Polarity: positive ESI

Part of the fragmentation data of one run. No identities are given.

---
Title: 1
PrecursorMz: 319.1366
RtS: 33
mz: [149.0735,153.0155,158.1138,197.0633,215.1373,229.0698,236.0950,284.0784,302.0674,319.1370]
ab: [4,4,5,4,5,5,4,6,5,100]

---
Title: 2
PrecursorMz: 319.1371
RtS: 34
mz: [86.0954,151.0561,156.0448,173.1306,176.9717,185.1632,247.1033,264.1360,290.0872,319.1356]
ab: [14,7,7,25,8,7,8,8,7,100]

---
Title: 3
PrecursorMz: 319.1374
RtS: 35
mz: [87.0583,120.0642,147.0789,159.0008,160.0912,173.1260,181.0813,199.0912,302.1150,319.1367]
ab: [6,6,6,5,9,7,8,6,13,100]

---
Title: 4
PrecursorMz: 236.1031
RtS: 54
mz: [135.0623,149.0584,150.0677,162.0674,166.0853,176.0489,200.0843,218.0916,219.0946,236.1049]
ab: [4,4,6,10,9,4,11,28,8,100]

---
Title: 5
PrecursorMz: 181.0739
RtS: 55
mz: [98.9782,121.1053,122.1007,123.0800,124.0488,141.9577,154.0910,158.0058,159.9670,181.0734]
ab: [9,9,9,16,55,11,9,9,12,100]

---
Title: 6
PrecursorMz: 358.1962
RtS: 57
mz: [102.0529,183.1487,185.1660,213.1596,243.0353,245.1130,269.1100,273.1479,279.1073,283.0825]
ab: [13,22,23,12,15,100,12,12,12,12]

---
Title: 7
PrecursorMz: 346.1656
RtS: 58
mz: [101.0589,184.0742,185.0769,229.1454,246.1129,263.0745,284.1262,285.1392,344.1792,346.1642]
ab: [3,2,2,2,5,2,6,12,3,100]

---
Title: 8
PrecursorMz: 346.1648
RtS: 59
mz: [168.0814,184.0740,186.1106,216.1267,246.1098,284.1271,285.1354,286.1411,288.1469,346.1657]
ab: [5,4,4,4,5,5,14,7,6,100]

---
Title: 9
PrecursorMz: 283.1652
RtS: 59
mz: [80.9484,83.0580,84.0635,109.1062,116.0634,167.0263,183.0860,183.1131,265.1316,283.1654]
ab: [5,8,7,5,8,5,5,12,5,100]

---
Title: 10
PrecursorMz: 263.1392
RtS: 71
mz: [83.0510,124.0810,130.0821,139.0689,166.0846,187.1441,188.0571,212.1050,253.0180,263.1400]
ab: [7,7,8,9,13,7,6,6,7,100]

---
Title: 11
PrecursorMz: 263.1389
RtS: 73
mz: [84.0775,113.0572,116.0715,120.0743,122.0790,161.0599,166.0864,221.0132,259.2401,263.1398]
ab: [8,8,7,9,6,8,27,5,10,100]

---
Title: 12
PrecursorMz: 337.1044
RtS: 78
mz: [130.0589,145.0502,227.0915,247.1277,255.0268,261.0430,278.1527,315.9713,335.1177,337.1064]
ab: [6,6,6,7,8,6,6,7,7,100]

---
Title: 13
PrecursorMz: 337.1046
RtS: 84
mz: [84.0449,149.0545,166.9989,181.0471,185.0567,189.0462,191.0417,250.9084,335.2238,337.1065]
ab: [11,10,11,14,10,10,10,11,11,100]

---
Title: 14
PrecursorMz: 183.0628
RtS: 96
mz: [85.1009,90.9474,109.1042,113.9563,124.0373,141.9582,156.1444,159.9687,167.0349,183.0605]
ab: [9,21,9,9,8,19,18,40,9,100]

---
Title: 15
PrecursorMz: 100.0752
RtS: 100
mz: [82.0656,88.0202,97.0081,100.0753]
ab: [12,15,11,100]

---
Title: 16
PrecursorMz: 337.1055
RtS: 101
mz: [99.0762,101.0601,124.0351,126.0956,211.1370,228.0706,249.1621,256.0604,322.1241,337.1032]
ab: [8,7,7,7,6,11,8,7,8,100]

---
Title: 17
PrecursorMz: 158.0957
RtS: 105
mz: [111.0696,115.0524,130.0735,135.9315,140.0806,143.0238,143.0499,143.0686,143.0949,158.0946]
ab: [8,8,7,11,11,9,12,10,8,100]

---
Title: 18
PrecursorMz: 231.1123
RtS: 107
mz: [130.0676,143.0696,157.0895,158.0952,159.1048,168.0815,188.0711,214.0883,215.0891,231.1106]
ab: [10,6,6,61,15,11,17,60,6,100]

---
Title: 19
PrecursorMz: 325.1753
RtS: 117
mz: [123.0410,174.9924,189.0986,207.1170,209.1194,225.1246,309.0864,310.0381,311.0152,325.1768]
ab: [3,3,8,15,4,4,3,3,3,100]

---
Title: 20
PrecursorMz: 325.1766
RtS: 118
mz: [107.0646,161.1069,163.1129,188.0727,189.1022,207.1120,215.0334,241.9887,301.1497,325.1766]
ab: [2,2,1,1,1,22,1,1,1,100]

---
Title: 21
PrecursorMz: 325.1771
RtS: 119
mz: [82.0668,182.0754,188.9591,189.1026,207.1125,213.1599,225.1186,226.0945,323.1501,325.1760]
ab: [1,1,1,3,11,1,2,1,1,100]

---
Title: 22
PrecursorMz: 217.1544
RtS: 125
mz: [130.0647,131.0130,155.9760,158.0127,171.1493,187.0939,195.1202,209.1609,215.0857,217.1549]
ab: [9,9,9,9,15,9,9,12,9,100]

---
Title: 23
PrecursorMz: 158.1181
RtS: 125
mz: [81.0009,86.0948,97.0636,101.0173,116.9879,125.0019,128.0832,140.1057,149.0849,158.1156]
ab: [5,26,14,6,7,12,12,6,8,100]

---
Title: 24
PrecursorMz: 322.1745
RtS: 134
mz: [138.0944,163.0880,168.0618,175.1053,181.0960,185.0832,203.0954,204.0882,216.0865,221.1037]
ab: [63,46,20,19,76,43,100,22,18,27]

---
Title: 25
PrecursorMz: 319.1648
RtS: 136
mz: [203.1022,212.1438,219.1148,240.1371,256.1422,257.1682,301.1537,302.1591,317.1999,319.1669]
ab: [5,7,5,10,5,5,39,14,6,100]

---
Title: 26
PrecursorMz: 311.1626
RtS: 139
mz: [126.0885,145.0865,160.0746,162.0600,170.1151,209.1273,272.1758,291.1766,309.1820,311.1581]
ab: [7,5,8,6,5,13,5,6,100,20]

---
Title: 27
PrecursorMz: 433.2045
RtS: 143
mz: [120.0903,141.0583,162.0566,183.0727,187.1089,213.1246,256.9996,258.9991,398.0578,433.2051]
ab: [4,5,5,5,4,7,13,11,5,100]

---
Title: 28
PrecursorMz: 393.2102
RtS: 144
mz: [84.0793,185.1664,201.1138,228.0928,229.1297,262.1311,279.1340,352.8685,376.1322,391.1089]
ab: [54,56,69,75,87,72,61,100,61,59]

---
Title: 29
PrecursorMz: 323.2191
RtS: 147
mz: [86.0964,113.0809,124.0749,130.1060,136.0733,180.1250,181.0974,194.1159,321.1400,323.2192]
ab: [3,6,18,4,5,3,56,4,3,100]

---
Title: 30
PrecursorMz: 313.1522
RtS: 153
mz: [84.0806,120.0796,121.0817,123.0262,146.0904,163.0219,166.0853,207.0496,237.0934,277.0959]
ab: [6,100,6,7,6,7,15,15,8,9]

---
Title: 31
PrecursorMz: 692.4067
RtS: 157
mz: [89.0588,133.0884,155.0736,164.0693,177.1117,329.1451,675.3734,676.3779,677.3868,692.4054]
ab: [75,64,20,30,25,21,100,22,35,73]

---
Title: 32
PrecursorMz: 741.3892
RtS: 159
mz: [126.0913,150.0937,164.0713,247.0788,279.1683,291.1712,526.2358,553.1653,627.9310,741.3900]
ab: [2,1,3,2,2,2,2,1,1,100]

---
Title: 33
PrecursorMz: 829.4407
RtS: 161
mz: [133.0867,168.0964,211.1533,305.1730,394.1919,471.2345,809.4548,825.5184,826.4789,829.4395]
ab: [3,1,2,1,2,1,1,2,3,100]

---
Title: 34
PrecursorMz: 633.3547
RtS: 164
mz: [87.0428,89.0591,133.0852,177.1113,331.1737,343.1650,344.1710,630.3284,630.8281,631.3344]
ab: [17,100,76,32,14,45,49,45,29,14]

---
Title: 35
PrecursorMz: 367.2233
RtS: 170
mz: [95.0845,126.0898,138.0899,156.1001,183.0782,184.0981,184.1325,185.1392,321.1760,367.2219]
ab: [7,8,12,12,6,10,100,19,6,22]

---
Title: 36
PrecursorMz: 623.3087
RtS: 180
mz: [126.0929,136.0759,148.0762,164.0714,166.0867,182.0895,301.1549,302.1560,408.1967,605.3094]
ab: [16,24,36,22,13,15,100,12,18,12]

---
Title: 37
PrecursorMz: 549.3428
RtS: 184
mz: [195.0945,197.1051,225.1378,227.1525,299.1753,300.1812,301.1888,425.2651,547.3260,549.3430]
ab: [7,10,8,8,38,38,10,15,12,100]

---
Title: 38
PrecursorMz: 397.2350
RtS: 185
mz: [138.0529,139.0636,164.0640,166.0847,185.1367,205.1612,208.0968,226.1055,227.1061,395.1465]
ab: [33,17,15,49,16,15,100,92,21,28]

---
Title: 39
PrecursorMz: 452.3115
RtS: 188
mz: [110.0696,136.0819,401.3087,406.3047,407.3086,408.3275,415.2545,449.2448,450.3237,452.3133]
ab: [3,1,2,13,2,2,1,2,1,100]

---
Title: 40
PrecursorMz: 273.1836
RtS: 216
mz: [81.0343,121.1155,133.0626,158.0613,221.1241,222.1529,248.0732,254.2095,255.1624,273.1857]
ab: [16,18,15,14,18,14,18,15,24,100]

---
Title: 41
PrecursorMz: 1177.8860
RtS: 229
mz: [147.1141,201.1628,339.2691,357.2790,358.2817,375.2898,376.2949,393.2984,749.5720,750.5681]
ab: [3,3,4,100,23,37,8,3,13,3]

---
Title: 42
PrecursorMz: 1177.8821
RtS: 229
mz: [135.1141,175.1470,195.1431,263.2010,339.2652,357.2809,358.2821,375.2890,749.5808,750.5792]
ab: [5,9,6,6,8,100,29,45,8,6]

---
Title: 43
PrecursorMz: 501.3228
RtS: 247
mz: [109.1017,119.0781,176.0733,196.0978,300.1541,437.3279,445.3248,449.2960,499.2978,501.3205]
ab: [3,3,3,3,3,3,3,3,11,100]

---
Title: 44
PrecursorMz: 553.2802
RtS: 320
mz: [95.0845,378.1797,379.1916,406.1834,407.1879,419.2146,421.1954,509.2435,510.2561,553.2806]
ab: [13,13,11,11,10,11,13,28,11,100]

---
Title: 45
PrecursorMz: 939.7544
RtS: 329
mz: [321.2092,322.2106,339.2232,345.2406,357.2292,358.2367,375.2432,376.2417,639.4904,640.4912]
ab: [29,10,83,14,100,19,42,10,57,15]

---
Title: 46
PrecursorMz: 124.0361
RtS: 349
mz: [84.9383,102.9532,108.0443,110.0127,113.9627,124.0375]
ab: [16,24,8,27,18,100]

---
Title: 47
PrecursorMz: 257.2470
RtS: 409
mz: [85.0997,97.0685,107.0968,122.1049,145.1112,153.1267,176.1703,181.0858,251.9575,257.2494]
ab: [7,16,7,8,7,8,10,6,6,100]

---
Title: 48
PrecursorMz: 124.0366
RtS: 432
mz: [98.0058]
ab: [100]

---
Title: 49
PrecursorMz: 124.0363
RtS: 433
mz: [116.9723,124.0351]
ab: [44,100]

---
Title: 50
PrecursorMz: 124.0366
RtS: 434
mz: [84.0567,124.0370]
ab: [13,100]

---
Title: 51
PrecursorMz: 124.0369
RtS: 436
mz: [83.0610,124.0407]
ab: [19,100]

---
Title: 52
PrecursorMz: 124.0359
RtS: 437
mz: [82.0656,83.0593,106.0111,116.9715,124.0391]
ab: [18,44,27,25,100]

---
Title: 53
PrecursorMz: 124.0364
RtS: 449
mz: [107.0608,124.0378]
ab: [13,100]

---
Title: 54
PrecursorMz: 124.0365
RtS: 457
mz: [113.9623,124.0377]
ab: [19,100]

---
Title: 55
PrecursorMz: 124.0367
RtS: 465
mz: [123.0963,124.0364,124.0652,124.0866]
ab: [4,27,9,100]

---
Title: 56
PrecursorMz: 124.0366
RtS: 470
mz: [83.0589]
ab: [100]

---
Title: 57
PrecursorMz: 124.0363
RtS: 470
mz: [123.0506,123.0944,124.0851]
ab: [7,11,100]

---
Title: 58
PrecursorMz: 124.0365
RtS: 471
mz: [83.0658,107.0644,124.0363]
ab: [23,31,100]

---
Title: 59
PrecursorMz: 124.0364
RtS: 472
mz: [82.0579,124.0386]
ab: [30,100]

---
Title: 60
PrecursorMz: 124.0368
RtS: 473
mz: [123.0943,123.1112,124.0859]
ab: [13,7,100]

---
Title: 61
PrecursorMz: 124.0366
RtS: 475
mz: [123.0950,124.0392,124.0863]
ab: [5,18,100]

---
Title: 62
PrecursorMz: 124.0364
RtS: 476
mz: [123.0840,123.1124,124.0355,124.0851]
ab: [6,5,29,100]

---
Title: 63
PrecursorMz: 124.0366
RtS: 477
mz: [123.0901,123.9549,124.0366,124.0867]
ab: [11,3,22,100]

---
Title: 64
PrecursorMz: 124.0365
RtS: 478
mz: [123.0879,123.1159,124.0389,124.0869]
ab: [19,5,26,100]

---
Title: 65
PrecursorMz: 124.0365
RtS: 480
mz: [83.0597,124.0370]
ab: [16,100]

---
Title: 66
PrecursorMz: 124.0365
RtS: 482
mz: [123.0828,123.9768,124.0374,124.0867]
ab: [12,4,16,100]

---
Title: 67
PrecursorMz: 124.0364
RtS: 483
mz: [83.0605,98.0042,124.0362]
ab: [10,16,100]

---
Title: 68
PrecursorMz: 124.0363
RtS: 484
mz: [83.0607,84.0615,98.0052,107.0591,122.0239,124.0329]
ab: [30,33,17,20,30,100]

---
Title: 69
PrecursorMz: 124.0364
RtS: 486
mz: [83.0584,124.0360]
ab: [25,100]

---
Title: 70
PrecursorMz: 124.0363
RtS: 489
mz: [83.0642,124.0388]
ab: [25,100]

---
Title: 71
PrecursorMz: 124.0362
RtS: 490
mz: [83.0587,124.0359]
ab: [26,100]

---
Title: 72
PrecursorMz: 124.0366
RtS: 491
mz: [80.0463,124.0373]
ab: [25,100]

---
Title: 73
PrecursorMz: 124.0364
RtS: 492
mz: [83.0586,91.0470,124.0358]
ab: [17,15,100]

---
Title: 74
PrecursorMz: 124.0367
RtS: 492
mz: [95.0836,97.0273,124.0372]
ab: [16,22,100]

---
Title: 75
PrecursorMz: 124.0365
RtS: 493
mz: [83.0625,84.0436,124.0332]
ab: [21,21,100]

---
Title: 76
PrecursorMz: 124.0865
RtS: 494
mz: [123.0814,124.0329,124.0869]
ab: [14,14,100]

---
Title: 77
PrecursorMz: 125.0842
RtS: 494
mz: [84.0438,107.0611,116.9710]
ab: [94,100,47]

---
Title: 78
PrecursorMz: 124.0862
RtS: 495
mz: [83.0616,124.0865]
ab: [9,100]

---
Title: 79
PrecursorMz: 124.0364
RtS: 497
mz: [123.0890,124.0330,124.0483,124.0864]
ab: [15,13,7,100]

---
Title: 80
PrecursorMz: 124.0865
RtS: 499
mz: [123.0777,124.0375,124.0636,124.0856]
ab: [3,28,5,100]

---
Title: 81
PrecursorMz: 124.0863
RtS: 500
mz: [123.0902,124.0371,124.0846]
ab: [5,17,100]

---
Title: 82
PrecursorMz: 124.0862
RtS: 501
mz: [83.0605,124.0862]
ab: [4,100]

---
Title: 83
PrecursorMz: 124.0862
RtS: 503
mz: [83.0596,124.0861]
ab: [5,100]

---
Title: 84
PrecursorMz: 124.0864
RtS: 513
mz: [107.0580,124.0865]
ab: [2,100]

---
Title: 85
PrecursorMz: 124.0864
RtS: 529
mz: [123.0504,123.0936,124.0414,124.0875]
ab: [3,12,11,100]

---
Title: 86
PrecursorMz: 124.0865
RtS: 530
mz: [83.0595,124.0867]
ab: [2,100]

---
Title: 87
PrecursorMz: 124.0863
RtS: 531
mz: [83.0625,124.0860]
ab: [3,100]

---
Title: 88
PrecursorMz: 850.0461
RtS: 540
mz: [175.9997,244.9228,245.9349,247.9290,261.9590,563.9675,675.9791,808.0040,808.9935,847.5053]
ab: [13,11,20,22,12,15,17,100,19,11]

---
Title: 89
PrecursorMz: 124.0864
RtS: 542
mz: [123.0833,124.0384,124.0616,124.0856]
ab: [10,19,13,100]

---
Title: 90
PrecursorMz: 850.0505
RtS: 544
mz: [99.0783,124.0879,185.9602,210.9222,245.9319,319.9320,431.9440,675.9779,808.0004,809.0048]
ab: [12,12,16,16,27,13,15,18,100,34]

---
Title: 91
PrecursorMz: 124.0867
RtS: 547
mz: [123.0897,124.0368,124.0667,124.0860]
ab: [9,16,16,100]

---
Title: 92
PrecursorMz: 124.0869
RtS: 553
mz: [83.0603,124.0864]
ab: [8,100]

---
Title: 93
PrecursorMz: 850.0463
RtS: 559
mz: [224.0755,225.9312,247.9331,451.9521,563.9593,675.9776,693.9979,808.0004,809.0081,809.9910]
ab: [6,6,8,8,9,15,7,100,15,9]

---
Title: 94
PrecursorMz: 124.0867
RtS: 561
mz: [83.0582,124.0865]
ab: [8,100]

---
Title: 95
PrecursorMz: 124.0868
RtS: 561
mz: [79.0534,124.0854]
ab: [3,100]

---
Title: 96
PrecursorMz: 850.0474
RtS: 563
mz: [245.9332,289.9265,319.9378,580.7953,583.9861,675.9473,675.9818,693.9840,807.9986,809.0071]
ab: [12,5,8,11,7,6,7,5,100,15]

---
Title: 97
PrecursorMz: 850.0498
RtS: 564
mz: [122.9970,212.9120,245.9363,246.9193,432.9468,460.9926,543.9559,675.9848,808.0027,809.0104]
ab: [7,11,13,6,7,5,6,13,100,15]

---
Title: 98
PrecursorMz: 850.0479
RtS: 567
mz: [212.9164,228.9116,244.9307,245.9367,246.9178,328.9700,563.9692,675.9839,808.0004,809.0053]
ab: [14,6,10,10,7,8,8,7,100,25]

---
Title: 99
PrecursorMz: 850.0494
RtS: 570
mz: [167.9382,238.9515,245.9324,329.9778,451.9569,523.9610,675.9703,676.0011,807.9993,808.9939]
ab: [7,8,16,7,11,7,7,7,100,16]

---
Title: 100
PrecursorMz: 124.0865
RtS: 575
mz: [108.0669,124.0862]
ab: [4,100]

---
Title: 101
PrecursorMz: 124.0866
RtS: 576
mz: [123.0912,123.1184,124.0408,124.0861]
ab: [13,2,3,100]

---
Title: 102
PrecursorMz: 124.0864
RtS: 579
mz: [107.0288,124.0874]
ab: [5,100]

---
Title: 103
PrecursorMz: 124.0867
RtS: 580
mz: [107.0473,124.0873]
ab: [5,100]

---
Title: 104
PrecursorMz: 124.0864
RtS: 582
mz: [83.0602,124.0867]
ab: [5,100]

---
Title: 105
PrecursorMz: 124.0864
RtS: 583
mz: [108.0195,124.0868]
ab: [3,100]

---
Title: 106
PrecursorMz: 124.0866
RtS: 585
mz: [83.0599,124.0867]
ab: [12,100]

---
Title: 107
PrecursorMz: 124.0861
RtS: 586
mz: [83.0629,124.0867]
ab: [10,100]

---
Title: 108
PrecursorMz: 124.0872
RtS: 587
mz: [123.0381,123.0930,124.0376,124.0870]
ab: [3,11,10,100]

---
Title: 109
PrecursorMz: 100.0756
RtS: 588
mz: [98.0109,100.0758]
ab: [12,100]

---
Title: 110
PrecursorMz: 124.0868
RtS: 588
mz: [122.9548,124.0401,124.0859]
ab: [5,11,100]

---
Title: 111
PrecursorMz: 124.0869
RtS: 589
mz: [83.0611,124.0871]
ab: [6,100]

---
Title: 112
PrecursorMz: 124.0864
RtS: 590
mz: [84.0493,124.0874]
ab: [5,100]

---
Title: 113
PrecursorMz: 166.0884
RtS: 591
mz: [95.0482,120.0797,121.0789,124.0850,125.0673,126.0538,126.0752,131.0470,149.0583,150.1068]
ab: [8,100,12,28,12,6,16,12,4,9]

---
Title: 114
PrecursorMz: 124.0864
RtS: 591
mz: [123.9643,124.0542,124.0874]
ab: [4,10,100]

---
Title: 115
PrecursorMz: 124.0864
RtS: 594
mz: [123.0787,123.0962,124.0338,124.0488,124.0858]
ab: [10,4,18,9,100]

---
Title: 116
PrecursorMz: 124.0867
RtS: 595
mz: [83.0586,107.0575,124.0839]
ab: [5,6,100]

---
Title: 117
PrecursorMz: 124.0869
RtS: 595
mz: [81.0443,124.0871]
ab: [4,100]

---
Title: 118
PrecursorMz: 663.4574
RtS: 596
mz: [327.0775,383.1405,439.2057,440.2100,495.2689,496.2739,551.3292,607.3943,608.3984,663.4592]
ab: [56,53,73,25,100,33,34,77,35,92]
